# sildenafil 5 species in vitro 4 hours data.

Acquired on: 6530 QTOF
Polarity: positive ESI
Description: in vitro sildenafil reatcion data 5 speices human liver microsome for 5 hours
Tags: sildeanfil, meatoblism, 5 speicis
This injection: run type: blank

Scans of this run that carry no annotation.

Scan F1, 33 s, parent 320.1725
100.9664=398 100.9952=465 107.0479=4016 158.9223=1292 178.9528=1377 198.9306=1538 199.1923=1203 202.9072=10000 214.8624=343 220.9118=2524 242.7863=340 281.0432=334 288.9156=332

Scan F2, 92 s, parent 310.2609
112.0775=1532 112.1137=9819 112.9200=524 119.9217=616 122.0603=2479 124.0729=5884 135.0880=898 139.0857=10000 139.9631=1204 140.0079=384 146.9362=1449 153.0970=451 153.8331=391 190.9186=616 197.0625=1508 197.1078=468 202.9026=2488 216.9414=602 220.2067=376 230.8929=1049 256.9539=381 257.0779=412 277.2811=386 279.1620=381 280.7712=381 284.9415=399

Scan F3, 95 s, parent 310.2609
110.0589=2866 112.0747=2812 112.1147=3181 113.1174=2832 114.8758=2717 114.9360=353 114.9684=432 115.1512=423 122.0612=10000 124.0699=1282 126.0239=1447 126.0540=392 129.1460=530 138.1133=536 139.0899=7051 139.1696=424 140.0889=2386 151.0916=353 159.9115=870 159.9527=450 165.8740=467 172.8536=1218 185.9666=461 214.8253=738 219.1523=287 219.1733=248 220.9252=701 248.8023=335

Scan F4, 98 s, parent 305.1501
101.9831=5186 103.9826=1160 113.9834=1163 114.9832=2124 123.9167=2170 123.9518=970 125.9891=1195 126.9733=914 128.9969=10000 129.9131=3228 130.9824=1366 132.0446=1600 143.0069=876 144.0174=2542 145.0259=6089 150.9991=1788 153.0989=1176 155.0114=5962 157.0234=5806 171.0371=888 176.9891=3018 183.0475=1787 196.0364=3135 198.1007=1168 198.9336=1206 204.8156=1477 234.9991=1229 270.8017=876

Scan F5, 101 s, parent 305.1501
100.9652=2986 101.9866=6230 102.9565=3958 108.9908=1814 110.0689=4165 111.9673=4766 115.9875=2534 116.9908=2869 125.9876=2175 126.9795=8408 127.9970=5508 128.9994=4336 131.0019=6885 131.9860=1880 132.0191=3762 133.0076=2174 140.9471=2343 143.0148=6143 147.0171=2167 152.0022=4351 153.9956=2703 154.0259=1733 155.0091=6577 157.0238=10000 159.0229=3662 174.8978=2769 181.0284=3215 238.0804=1516

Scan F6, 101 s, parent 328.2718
108.9662=2656 110.0583=7285 110.9016=3701 111.9028=2272 112.1110=10000 122.0592=9907 122.1477=1148 123.0616=2271 124.0738=6641 125.0807=1428 125.9850=1429 128.8753=2349 129.1440=1360 137.0772=4407 139.0860=1263 140.0910=8467 142.9154=1271 145.0257=3191 151.0882=1428 152.1104=2435 156.8796=2444 173.0632=2805 179.1203=4292 189.1468=1548 198.0682=1212 212.8599=2542 266.0631=2544 271.1116=1875

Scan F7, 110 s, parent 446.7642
156.8906=264 174.8954=2080 176.8952=465 212.8517=10000 214.8501=2003 234.8234=212 368.7426=256

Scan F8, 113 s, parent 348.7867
117.9445=439 119.0235=386 124.0234=399 150.1141=386 153.0528=467 157.1260=386 163.8838=439 212.8540=10000 214.8502=1350 223.9757=467 257.7532=453 259.2716=435 265.2717=467 285.9958=386 287.7298=435 322.0118=386 344.1879=436

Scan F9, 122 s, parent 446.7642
156.8882=399 174.8968=1290 176.8926=361 185.0434=676 203.0516=279 212.8521=10000 213.0215=212 213.1040=354 214.8486=3042 234.8324=970 250.8056=256 368.7417=399

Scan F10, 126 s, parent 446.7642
124.9213=306 174.8940=1089 212.8527=10000 214.8457=1322 234.8320=427 250.8052=351

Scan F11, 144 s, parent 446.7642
156.8890=327 174.8966=1393 176.8896=1272 212.8522=10000 213.0346=235 213.2045=260 214.8514=4197 215.1600=232 313.1632=594

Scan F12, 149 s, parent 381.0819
108.0553=817 110.0688=917 112.1139=10000 130.1440=4644 136.0615=2749 145.8115=687 185.1760=685 186.9133=2764 200.9228=1342 210.9781=668 218.9514=770 218.9894=806 220.9139=1327 224.0638=671 239.1473=2064 241.0664=675 249.2585=858 282.8750=5298 297.2851=759 311.3151=679 346.9498=2263

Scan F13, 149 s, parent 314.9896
118.9219=9150 127.0384=4539 131.9790=801 133.1489=549 134.0454=605 136.9328=1631 140.9493=10000 144.1373=798 148.9028=6548 176.9442=605 182.9160=2350 182.9876=598 183.0345=999 183.0627=743 184.9010=842 184.9327=848 186.7784=605 209.0611=2896 213.0787=605 216.8628=1100 242.0987=623 274.6990=536 279.9756=611 280.1079=703 292.2334=598 294.2034=601 296.1884=632

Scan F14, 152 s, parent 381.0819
112.1113=10000 123.0464=1748 123.9055=311 125.0664=1254 157.1084=992 158.0595=285 165.9122=1127 166.0528=274 175.1152=469 200.9228=278 202.9148=3169 211.8815=712 215.8598=1333 216.9265=710 220.9200=1127 221.0911=424 245.0333=340 259.0159=294 259.8535=743 271.8553=311 274.9462=389 284.8793=2769 288.9059=274 351.2985=320

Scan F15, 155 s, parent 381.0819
110.0754=951 112.1100=10000 129.1402=1847 129.9743=443 131.1436=1931 133.1522=434 136.0625=1672 136.9268=1556 174.9714=397 184.8925=2490 197.1464=651 200.1857=555 202.9090=4680 203.0715=572 213.2046=739 216.8577=823 220.9167=4048 220.9746=568 251.1289=1849 266.7075=493 282.8806=4934 300.6802=432 315.0408=631 328.8154=439 336.8569=498

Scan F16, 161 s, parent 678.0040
134.9873=1483 136.9334=3005 141.1018=2458 174.0099=3086 212.8546=6084 214.9562=1487 216.9137=6475 232.0788=1582 250.0983=2111 312.0515=8750 312.9258=2124 313.9365=1252 314.0425=1671 330.0594=7144 330.9413=10000 331.0652=2042 332.9409=1655 336.9338=1342 348.7619=1718 349.9943=5308 350.9907=1770 368.0113=5566 368.0598=1833 369.0255=1252 410.7220=1445 410.8954=2915 465.9973=5190 606.6001=1495

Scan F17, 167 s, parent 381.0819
108.0406=4971 112.1102=10000 123.0563=1470 124.1080=1832 136.0634=3997 148.0397=1698 154.9730=850 165.8999=1356 200.9216=553 201.9114=1250 202.9109=3350 212.8703=1456 220.9191=6265 221.0060=487 222.0745=1116 228.9139=618 232.8721=1093 244.8675=547 259.8809=1334 262.9255=851 262.9554=798 263.0113=515 263.8207=1224 282.8839=669 284.8758=1288 300.8810=737 359.3263=674 359.3615=620

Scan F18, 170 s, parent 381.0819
112.1078=2015 119.8985=729 121.1019=897 123.0589=2291 129.0099=633 129.1388=637 129.1597=1044 136.0607=10000 137.0652=1895 165.9169=1288 198.8791=2292 198.9587=2266 202.9024=9839 204.1465=1365 220.9225=4553 223.0612=745 232.8807=1458 265.9722=793 268.1070=676 282.8832=7114 282.9433=1249 300.0196=2537 300.8970=2194 302.0320=3850 303.0872=728 325.6676=641 343.9649=630 350.3087=671

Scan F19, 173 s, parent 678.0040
124.1127=2137 134.9873=2467 136.0605=5283 136.9342=2876 174.0193=4473 176.0034=3879 200.9282=3923 216.9046=1975 228.9063=2898 232.0753=2910 277.1319=5483 282.9033=5215 294.9191=1970 305.3081=2766 307.1373=3999 312.0492=7671 312.9283=4856 315.0579=5439 330.0542=9243 330.9345=10000 332.9377=4951 333.9241=2996 350.0004=6978 410.9016=2438 412.8908=2556 417.9465=2401 447.9741=3296 485.0919=1711

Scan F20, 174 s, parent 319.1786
106.0639=1194 120.0646=1785 120.9610=1144 121.0768=4832 128.0612=1350 133.0745=5317 144.0822=1891 146.0732=2712 147.0740=1384 147.0989=1315 148.0864=10000 148.1234=2520 149.1051=1807 151.8934=1466 160.0869=8257 170.0967=2175 183.9008=2524 185.0993=2489 186.1057=3069 197.1156=1578 198.0993=1197 200.1118=1185 200.9200=3264 201.1237=1159 202.9144=2263 214.1334=6416 232.1442=2003 233.1397=1593

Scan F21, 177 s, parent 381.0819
111.9392=264 112.1124=10000 119.0449=984 121.0288=1188 129.1418=4719 136.0767=528 136.9326=858 136.9547=496 140.9600=844 142.0839=2389 182.9538=1428 199.8585=1322 200.9198=2207 202.9093=1685 206.8304=745 218.9344=692 220.9143=4609 221.0996=544 240.0424=505 241.8557=2400 242.0940=266 264.8914=1060 274.1919=455 282.8863=978 319.7952=791 321.0146=299 322.8439=1235 351.8901=601

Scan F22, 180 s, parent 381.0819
100.0194=665 114.0908=1749 118.0650=1052 119.0343=6147 124.0356=1838 136.0602=10000 136.9294=1387 137.0732=3020 162.9668=834 182.9817=1466 184.8972=1604 198.8386=1002 202.9037=2079 214.0743=1020 214.8556=513 215.0687=7251 220.8490=5166 220.9234=8452 220.9966=730 221.0368=628 232.8688=2959 233.8901=728 256.0153=730 274.9220=2842 276.8233=2842 300.8813=1550 305.2339=1239 319.7234=511

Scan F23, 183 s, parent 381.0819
112.1121=2074 113.1148=1093 124.0353=2507 130.0680=1304 130.1015=952 130.1342=405 136.0560=3516 164.8765=953 164.9012=767 177.0031=1104 182.9183=1659 191.9827=465 194.9579=344 202.9087=10000 203.0878=415 214.8609=1290 215.8606=457 220.9176=5249 221.0400=264 221.1950=266 227.8560=762 244.9927=227 245.9457=923 261.9146=264 282.8874=228 283.9649=266 300.0945=232 364.7497=231

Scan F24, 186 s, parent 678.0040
104.0534=1085 136.0564=3777 136.0901=1229 169.0947=1470 174.0273=1183 214.9568=1014 216.1408=1179 263.0423=1098 312.0545=10000 312.9371=2310 314.9185=1361 314.9570=1068 330.0626=7256 330.9394=5913 330.9921=1738 331.0523=1099 350.0013=3823 352.0107=1396 368.0147=3413 372.1544=2651 387.1137=1310 410.9043=4541 448.9890=2441 512.2700=1661 526.8016=1182 561.3068=1171 561.6559=1020 660.5154=1371

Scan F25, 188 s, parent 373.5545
103.0575=363 105.0679=416 108.0457=3301 109.0487=267 119.0368=852 120.0308=304 122.0531=640 124.0412=380 125.0737=458 129.0541=399 134.8904=382 136.0624=10000 136.9329=306 137.0634=1327 146.0552=235 154.8976=339 167.0970=267 176.9932=442 180.0052=249 196.8626=293 203.0519=279 204.0627=515 216.8963=220 232.0885=240 253.8586=296 284.0445=333 302.0488=227 312.0430=229

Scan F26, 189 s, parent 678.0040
134.9834=3171 135.0288=2155 136.0556=2366 136.9414=3613 141.0673=1738 148.0828=2407 152.0478=2499 177.0008=2499 178.0729=2930 197.1208=1859 216.9012=2913 268.9815=2852 303.0427=2422 312.0535=3833 312.9302=7993 313.0617=2415 330.0638=2170 330.9437=10000 352.0046=1740 368.0112=3809 375.4161=2094 393.9582=3411 410.8918=4524 447.9671=3694 466.0058=1976 481.7310=2991 491.2404=1921 520.7853=1924

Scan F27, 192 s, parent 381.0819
106.0269=490 108.0517=1119 112.1154=1326 114.1040=3425 117.0544=1550 117.0989=497 131.0067=634 136.0609=1472 138.0844=4500 139.0559=977 142.9628=442 144.0855=898 154.9784=909 186.0469=2798 186.0833=1187 202.9110=6992 220.2262=589 220.9195=10000 232.8702=3149 233.8739=806 234.9651=1212 241.8619=1814 242.8878=1735 242.9298=584 274.8434=1909 276.9070=7393 280.9199=680 282.8755=1954

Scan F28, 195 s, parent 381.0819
102.9378=500 108.0442=2351 112.1115=3726 114.8934=250 122.9590=253 129.1353=3027 136.0654=2522 145.0842=965 159.9234=2119 161.9001=278 164.1076=2117 164.1669=521 202.9106=3943 209.1200=300 220.9172=10000 221.0616=395 221.2050=663 229.0596=694 242.8495=1015 255.9274=251 268.0916=942 272.8283=299 282.8768=3259 282.9962=271 305.0336=251 306.9363=297 308.8408=817 351.3027=265

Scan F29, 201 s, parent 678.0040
134.9845=2264 136.0617=3235 138.9388=1754 176.9897=1131 213.1985=3267 216.9021=7412 228.9219=1011 247.8617=1027 274.1442=1202 312.0619=1431 312.9194=3909 313.0633=2559 313.9352=5352 330.0519=3760 330.9418=8076 331.0585=2300 341.2171=2981 349.9955=3408 368.0164=10000 381.2317=1809 410.9077=5503 422.8354=2333 447.9881=1763 449.9679=3540 467.3537=1581 484.6611=2261 550.2194=1804 613.7761=1372

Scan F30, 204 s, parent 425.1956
120.0734=689 125.0104=1055 125.0743=275 136.0600=10000 162.0902=1565 178.8607=231 183.1071=1987 220.9229=972 224.9299=1285 231.8784=562 232.8794=322 232.9217=281 249.8662=2217 250.0636=237 261.7849=232 268.9296=1881 292.8258=338 305.9956=429 310.8416=470 310.8904=230 336.8170=296 342.8396=1056 342.8737=644 354.0872=327 356.3584=233 363.1552=229
